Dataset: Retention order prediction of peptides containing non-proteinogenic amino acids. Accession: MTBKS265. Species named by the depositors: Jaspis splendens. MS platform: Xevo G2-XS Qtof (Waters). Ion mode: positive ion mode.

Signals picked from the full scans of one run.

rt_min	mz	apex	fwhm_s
12.95	89.507	2.7e3	10
12.96	98.517	1.1e3	2
12.97	113.963	3.1e3	20
12.97	154.966	1.1e3	3
12.97	182.985	7.9e2	2
13.00	98.512	2.9e3	2
13.00	110.019	1.2e3	2
13.01	159.965	1.0e3	2
13.01	145.930	9.9e2	2
13.01	89.514	8.0e2	2
13.01	97.968	1.4e3	14
13.02	145.928	1.2e3	1
13.03	128.950	1.4e3	5
13.03	241.885	8.9e2	2
13.04	258.887	7.7e2	4
13.05	130.966	2.0e3	2
13.06	241.883	6.8e2	8
13.07	89.506	1.6e3	4
13.07	114.970	7.6e2	4
13.08	186.956	3.9e3	14
13.09	128.950	1.4e3	9
13.09	158.961	6.4e3	19
13.09	96.961	2.4e3	14
13.09	98.517	6.8e2	1
13.13	89.510	8.4e2	1
13.15	258.886	7.7e2	3
13.15	135.943	7.8e2	2
13.15	89.505	8.1e2	2
13.17	89.509	9.4e2	1
13.18	258.890	8.3e2	0
13.21	128.956	6.8e2	1
13.22	96.967	6.9e2	2
13.24	241.884	6.7e2	1
13.31	135.944	9.2e2	3
13.31	145.929	2.5e3	23
13.31	113.960	9.1e2	1
13.34	118.939	1.1e3	1
13.35	130.965	7.5e2	1
13.35	117.934	1.7e3	24
13.39	163.940	9.0e2	11
13.39	96.960	9.7e2	3
13.41	135.946	1.2e3	9
13.44	143.957	6.7e2	3
13.47	128.951	7.2e2	2
13.48	135.945	1.1e3	9
13.52	163.939	9.4e2	9
13.52	146.937	8.6e2	6
13.53	158.959	1.5e3	2
13.54	100.931	8.5e2	4
13.55	186.954	9.4e2	2
13.56	97.968	1.9e3	3
13.56	186.958	1.0e3	1
13.57	96.961	6.8e2	4
13.57	186.952	6.9e2	1
13.58	135.944	9.3e2	3
13.60	186.955	1.1e3	5
13.65	100.932	8.8e2	3
13.66	141.958	6.5e3	69
13.66	146.937	1.0e3	2
13.69	158.961	9.8e2	5
13.70	186.956	7.7e2	4
13.71	100.935	6.8e2	1
13.72	97.968	1.9e3	11
13.74	135.945	7.6e2	8
13.82	117.938	8.4e2	1
13.84	113.962	7.7e2	2
13.85	135.948	6.8e2	1
13.85	146.936	8.3e2	4
13.86	118.942	2.6e3	12
13.87	117.938	7.0e2	1
13.87	146.935	7.6e2	1
13.89	158.960	7.4e2	3
13.90	186.955	7.1e2	1
13.93	146.937	1.1e3	4
13.97	97.970	1.5e3	1
13.98	145.932	1.4e3	1
13.98	135.948	7.1e2	1
13.99	146.939	6.6e2	2
14.01	186.958	6.8e2	3
14.02	158.960	7.8e2	6
14.04	135.944	8.4e2	5
14.06	97.968	1.1e3	6
14.14	117.934	1.0e3	10
14.14	135.946	8.4e2	5
14.17	135.947	7.3e2	2
14.18	186.956	8.4e2	7
14.23	158.962	1.0e3	5
14.23	163.940	7.1e2	1
14.24	186.953	6.8e2	2
14.31	117.934	1.2e3	10
14.31	135.944	9.5e2	3
14.31	186.958	6.9e2	2
14.31	97.968	8.3e2	4
14.32	145.929	1.9e3	11
14.34	186.956	9.9e2	8
14.35	163.941	7.2e2	6
14.41	135.944	8.7e2	6
14.46	145.927	1.1e3	1
14.46	97.968	7.2e2	4
14.48	186.956	9.3e2	2
